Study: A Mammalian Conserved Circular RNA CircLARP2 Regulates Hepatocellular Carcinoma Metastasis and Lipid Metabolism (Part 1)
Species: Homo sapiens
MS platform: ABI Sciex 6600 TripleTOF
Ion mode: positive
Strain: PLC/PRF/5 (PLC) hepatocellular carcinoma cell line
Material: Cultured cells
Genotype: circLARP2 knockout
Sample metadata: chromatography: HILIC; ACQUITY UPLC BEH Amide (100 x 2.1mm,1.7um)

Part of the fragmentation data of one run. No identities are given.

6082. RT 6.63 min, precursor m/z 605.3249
-----
379.227 (100)
-----

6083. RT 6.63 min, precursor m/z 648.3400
-----
86.093 (100)
367.077 (100)
-----

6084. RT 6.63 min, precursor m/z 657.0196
-----
350.991 (50)
351.014 (50)
480.152 (25)
657.028 (100)
-----

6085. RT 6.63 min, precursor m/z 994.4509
-----
194.029 (8)
985.471 (8)
985.943 (8)
991.338 (8)
994.455 (100)
-----

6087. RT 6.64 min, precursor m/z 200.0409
-----
57.034 (100)
70.065 (100)
98.973 (100)
137.000 (100)
-----

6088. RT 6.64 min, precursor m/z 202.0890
-----
174.054 (100)
-----

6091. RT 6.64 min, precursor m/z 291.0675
-----
70.060 (50)
116.070 (100)
129.062 (50)
130.052 (50)
187.056 (50)
-----

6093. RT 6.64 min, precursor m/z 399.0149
-----
56.047 (5)
61.009 (5)
69.032 (3)
74.019 (3)
74.065 (3)
75.025 (3)
84.042 (8)
85.024 (3)
97.027 (33)
102.054 (25)
136.062 (68)
145.036 (5)
229.968 (5)
250.093 (100)
264.082 (8)
271.090 (5)
271.099 (5)
298.091 (8)
-----

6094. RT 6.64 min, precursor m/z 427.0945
-----
136.059 (50)
177.033 (50)
211.030 (100)
235.025 (50)
249.019 (50)
249.046 (100)
249.063 (50)
251.072 (50)
257.966 (50)
277.032 (50)
298.081 (50)
323.071 (50)
367.050 (100)
383.153 (50)
-----

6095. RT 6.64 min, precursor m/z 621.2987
-----
395.206 (100)
-----

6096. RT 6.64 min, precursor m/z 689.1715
-----
211.030 (15)
235.025 (15)
352.105 (30)
355.057 (45)
380.078 (15)
455.103 (30)
455.130 (30)
512.134 (30)
530.123 (75)
530.152 (100)
530.171 (45)
621.313 (15)
689.170 (45)
-----

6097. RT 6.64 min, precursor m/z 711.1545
-----
403.053 (16)
667.141 (16)
711.152 (100)
-----

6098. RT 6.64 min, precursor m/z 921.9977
-----
921.512 (20)
921.734 (20)
921.888 (40)
921.960 (100)
922.003 (100)
922.067 (60)
922.093 (40)
922.246 (40)
922.302 (20)
922.349 (60)
922.404 (60)
922.434 (40)
922.455 (20)
922.468 (20)
922.489 (60)
-----

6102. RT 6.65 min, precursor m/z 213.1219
-----
68.048 (4)
70.063 (18)
81.039 (4)
83.057 (7)
83.064 (11)
93.046 (11)
95.060 (18)
110.070 (100)
112.087 (4)
116.073 (7)
122.068 (18)
150.066 (4)
156.077 (11)
167.084 (4)
-----

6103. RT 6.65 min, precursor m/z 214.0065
-----
59.058 (100)
70.061 (33)
83.058 (33)
93.038 (33)
110.060 (67)
110.072 (100)
111.073 (100)
123.069 (33)
156.083 (33)
-----

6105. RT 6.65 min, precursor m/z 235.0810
-----
43.017 (100)
111.067 (100)
-----

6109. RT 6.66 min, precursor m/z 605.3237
-----
379.213 (100)
379.251 (100)
436.148 (100)
458.136 (100)
-----

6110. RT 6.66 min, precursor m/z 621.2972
-----
474.026 (12)
621.306 (100)
-----

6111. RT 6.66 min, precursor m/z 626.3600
-----
371.092 (3)
428.255 (3)
582.305 (5)
582.332 (5)
582.366 (3)
608.355 (3)
609.329 (3)
626.360 (100)
-----

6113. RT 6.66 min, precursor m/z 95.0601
-----
68.048 (100)
-----

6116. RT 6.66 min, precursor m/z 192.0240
-----
56.048 (14)
58.996 (14)
62.977 (27)
66.036 (14)
68.047 (14)
81.043 (27)
82.052 (27)
83.063 (100)
93.042 (68)
93.050 (68)
95.055 (27)
95.067 (14)
100.016 (14)
100.081 (14)
110.067 (55)
110.077 (55)
111.060 (14)
-----

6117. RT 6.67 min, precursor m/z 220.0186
-----
60.042 (100)
62.978 (100)
84.043 (100)
149.100 (100)
-----

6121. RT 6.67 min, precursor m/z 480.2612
-----
72.082 (18)
155.117 (18)
160.038 (18)
233.120 (28)
233.133 (37)
250.149 (46)
250.164 (28)
304.202 (37)
315.049 (18)
316.220 (18)
321.227 (18)
333.060 (28)
365.168 (18)
365.190 (18)
382.086 (18)
463.227 (28)
463.245 (28)
480.263 (100)
-----

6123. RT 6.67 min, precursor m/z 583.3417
-----
70.061 (2)
129.102 (3)
144.098 (2)
161.119 (3)
169.131 (2)
197.115 (2)
199.102 (2)
227.100 (3)
227.111 (2)
306.161 (2)
357.250 (41)
357.292 (5)
395.223 (5)
423.224 (9)
423.242 (3)
486.287 (5)
547.327 (3)
583.350 (100)
-----

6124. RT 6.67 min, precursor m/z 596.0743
-----
158.045 (9)
200.937 (14)
216.994 (9)
232.076 (9)
234.990 (9)
250.093 (100)
267.040 (9)
296.961 (44)
314.959 (19)
346.998 (38)
370.031 (9)
370.064 (31)
370.077 (9)
392.966 (14)
443.016 (23)
450.018 (72)
564.058 (19)
596.068 (56)
-----

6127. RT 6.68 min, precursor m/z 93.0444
-----
66.030 (100)
93.044 (100)
-----

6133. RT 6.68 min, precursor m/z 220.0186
-----
60.042 (67)
62.983 (100)
88.990 (33)
132.985 (33)
157.075 (33)
205.148 (33)
-----

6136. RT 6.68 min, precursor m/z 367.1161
-----
70.061 (18)
104.989 (7)
116.069 (11)
127.083 (7)
146.026 (7)
150.980 (11)
155.084 (11)
165.987 (11)
167.003 (7)
168.005 (100)
169.019 (7)
196.012 (7)
202.006 (7)
213.122 (15)
220.024 (11)
250.065 (15)
262.060 (11)
367.121 (56)
-----

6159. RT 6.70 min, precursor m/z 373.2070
-----
70.063 (8)
84.086 (16)
101.105 (4)
102.053 (4)
116.069 (8)
127.076 (4)
129.104 (100)
147.111 (4)
156.979 (4)
173.997 (8)
174.004 (4)
182.025 (4)
198.035 (12)
216.136 (4)
217.999 (4)
240.137 (16)
244.160 (4)
258.155 (8)
-----

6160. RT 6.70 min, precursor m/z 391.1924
-----
60.043 (28)
112.089 (28)
113.073 (14)
115.084 (14)
116.070 (21)
130.060 (35)
149.018 (14)
149.033 (21)
157.103 (14)
158.091 (37)
175.122 (60)
202.118 (14)
227.113 (21)
245.121 (28)
343.168 (21)
373.179 (35)
373.193 (21)
391.196 (100)
-----

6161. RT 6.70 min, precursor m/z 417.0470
-----
46.063 (3)
70.066 (11)
88.083 (3)
100.043 (6)
104.003 (3)
116.067 (3)
126.976 (9)
126.981 (3)
155.079 (3)
158.091 (6)
203.156 (14)
220.006 (6)
223.996 (9)
225.165 (6)
241.998 (100)
273.116 (6)
288.186 (6)
354.146 (6)
-----

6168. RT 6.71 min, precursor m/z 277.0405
-----
60.043 (33)
60.054 (11)
70.067 (11)
74.053 (11)
84.041 (33)
100.050 (11)
102.053 (100)
116.095 (11)
130.048 (44)
148.053 (11)
148.069 (22)
160.029 (11)
161.026 (22)
162.005 (11)
171.073 (11)
176.133 (11)
187.049 (22)
199.069 (11)
-----

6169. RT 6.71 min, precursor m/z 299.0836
-----
170.040 (100)
240.106 (50)
-----

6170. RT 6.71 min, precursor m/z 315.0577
-----
72.086 (100)
95.059 (100)
166.065 (100)
-----

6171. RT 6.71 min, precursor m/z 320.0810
-----
76.020 (100)
84.039 (100)
88.016 (100)
114.048 (100)
134.036 (100)
142.042 (100)
171.024 (100)
-----

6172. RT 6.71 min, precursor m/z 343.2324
-----
70.063 (60)
84.051 (20)
84.082 (80)
86.054 (20)
95.063 (20)
101.105 (20)
122.067 (20)
129.099 (40)
133.070 (20)
140.090 (20)
147.111 (40)
150.105 (60)
195.086 (20)
209.134 (20)
211.089 (20)
211.112 (80)
215.131 (100)
215.153 (40)
-----

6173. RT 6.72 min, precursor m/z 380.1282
-----
56.046 (5)
70.061 (5)
84.047 (36)
88.034 (5)
88.045 (5)
100.043 (15)
101.069 (5)
102.054 (26)
116.037 (10)
127.046 (5)
130.052 (53)
134.047 (26)
148.059 (100)
162.012 (5)
233.062 (5)
-----

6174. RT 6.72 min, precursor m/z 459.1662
-----
116.069 (25)
117.073 (25)
129.096 (25)
148.055 (25)
197.101 (50)
198.106 (25)
256.085 (100)
316.182 (25)
343.155 (25)
344.158 (25)
362.183 (50)
441.205 (25)
442.118 (50)
442.135 (50)
442.221 (50)
-----

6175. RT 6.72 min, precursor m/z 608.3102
-----
168.098 (5)
195.082 (5)
317.989 (11)
326.132 (5)
433.017 (5)
439.009 (5)
445.264 (5)
460.983 (5)
461.010 (16)
461.034 (11)
488.275 (5)
488.306 (5)
521.231 (5)
545.232 (5)
590.274 (5)
590.312 (21)
591.309 (11)
608.307 (100)
-----

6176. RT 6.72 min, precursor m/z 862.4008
-----
715.010 (3)
753.372 (3)
753.696 (3)
859.671 (3)
859.753 (3)
862.401 (100)
-----

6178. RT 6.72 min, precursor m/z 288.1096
-----
110.067 (100)
110.075 (50)
142.041 (50)
142.056 (50)
156.081 (100)
-----

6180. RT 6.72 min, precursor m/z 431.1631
-----
124.051 (25)
129.098 (25)
186.001 (25)
186.124 (50)
187.114 (25)
298.159 (25)
309.114 (25)
311.138 (25)
359.146 (25)
360.116 (25)
414.125 (25)
429.184 (50)
431.157 (100)
-----

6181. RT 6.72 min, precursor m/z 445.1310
-----
84.077 (3)
129.104 (3)
147.058 (3)
225.018 (3)
242.037 (3)
259.071 (6)
325.064 (3)
325.080 (3)
325.092 (6)
341.027 (6)
356.098 (3)
374.095 (3)
445.134 (100)
-----

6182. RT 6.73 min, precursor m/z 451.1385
-----
200.034 (20)
314.047 (20)
331.094 (100)
361.114 (20)
416.123 (20)
433.126 (20)
434.006 (20)
434.124 (40)
434.141 (40)
-----

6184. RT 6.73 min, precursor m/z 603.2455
-----
70.063 (3)
71.067 (3)
104.053 (3)
110.070 (3)
195.086 (3)
289.091 (3)
326.114 (3)
326.137 (5)
364.130 (3)
389.165 (3)
407.225 (5)
433.018 (3)
456.009 (3)
457.177 (3)
457.216 (3)
523.283 (3)
558.230 (3)
603.247 (100)
-----

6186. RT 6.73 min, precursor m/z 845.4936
-----
717.372 (4)
717.413 (8)
842.691 (4)
842.891 (4)
845.495 (100)
-----

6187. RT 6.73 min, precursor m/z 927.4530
-----
613.280 (33)
845.487 (100)
852.411 (33)
918.807 (33)
-----

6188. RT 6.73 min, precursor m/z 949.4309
-----
789.334 (1)
819.933 (1)
843.470 (1)
917.074 (1)
927.469 (1)
946.438 (1)
946.576 (1)
949.432 (100)
-----

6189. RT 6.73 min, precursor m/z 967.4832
-----
949.380 (50)
949.441 (100)
949.467 (100)
964.411 (50)
-----

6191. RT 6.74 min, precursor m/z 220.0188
-----
62.983 (100)
205.162 (100)
-----

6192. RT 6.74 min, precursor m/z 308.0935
-----
58.994 (100)
72.083 (50)
76.031 (50)
84.043 (100)
116.019 (50)
130.043 (50)
162.014 (50)
-----

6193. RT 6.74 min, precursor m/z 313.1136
-----
95.061 (6)
110.070 (100)
152.085 (47)
180.079 (13)
180.087 (6)
271.104 (6)
-----

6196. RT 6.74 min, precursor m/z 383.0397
-----
46.068 (18)
129.034 (18)
162.971 (18)
170.007 (18)
174.018 (36)
184.017 (18)
192.029 (55)
203.054 (18)
206.099 (18)
207.986 (36)
208.109 (36)
214.015 (100)
235.961 (18)
235.987 (18)
253.984 (18)
254.002 (18)
338.026 (18)
338.075 (18)
-----

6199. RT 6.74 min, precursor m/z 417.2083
-----
46.065 (23)
70.063 (14)
88.041 (9)
88.084 (9)
100.039 (9)
115.083 (14)
116.068 (9)
146.985 (9)
158.054 (14)
158.089 (19)
203.152 (92)
212.097 (9)
213.089 (9)
231.093 (9)
242.009 (14)
273.116 (19)
399.183 (23)
417.208 (100)
-----

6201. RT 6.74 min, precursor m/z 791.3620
-----
348.067 (8)
773.339 (4)
791.356 (100)
-----

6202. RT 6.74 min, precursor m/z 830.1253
-----
104.051 (16)
435.167 (16)
437.165 (8)
483.064 (100)
483.107 (8)
501.071 (8)
761.389 (8)
-----

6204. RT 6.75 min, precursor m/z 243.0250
-----
81.034 (75)
84.043 (25)
84.078 (25)
95.058 (25)
98.986 (100)
98.991 (25)
109.027 (25)
110.070 (50)
123.056 (25)
137.081 (25)
151.095 (75)
179.100 (50)
197.111 (100)
-----

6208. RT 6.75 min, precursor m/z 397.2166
-----
100.071 (100)
100.076 (100)
110.069 (50)
156.076 (50)
184.061 (50)
241.993 (50)
250.091 (50)
379.263 (50)
397.217 (50)
-----

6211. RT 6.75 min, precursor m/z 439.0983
-----
70.062 (12)
81.029 (12)
86.100 (12)
89.061 (12)
99.047 (12)
209.093 (12)
211.106 (12)
243.090 (23)
323.119 (23)
341.102 (23)
341.133 (35)
359.122 (23)
396.070 (23)
396.087 (23)
396.109 (35)
403.075 (23)
421.080 (47)
439.103 (100)
-----

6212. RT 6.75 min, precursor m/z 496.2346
-----
89.059 (50)
216.014 (50)
381.175 (50)
496.235 (100)
-----
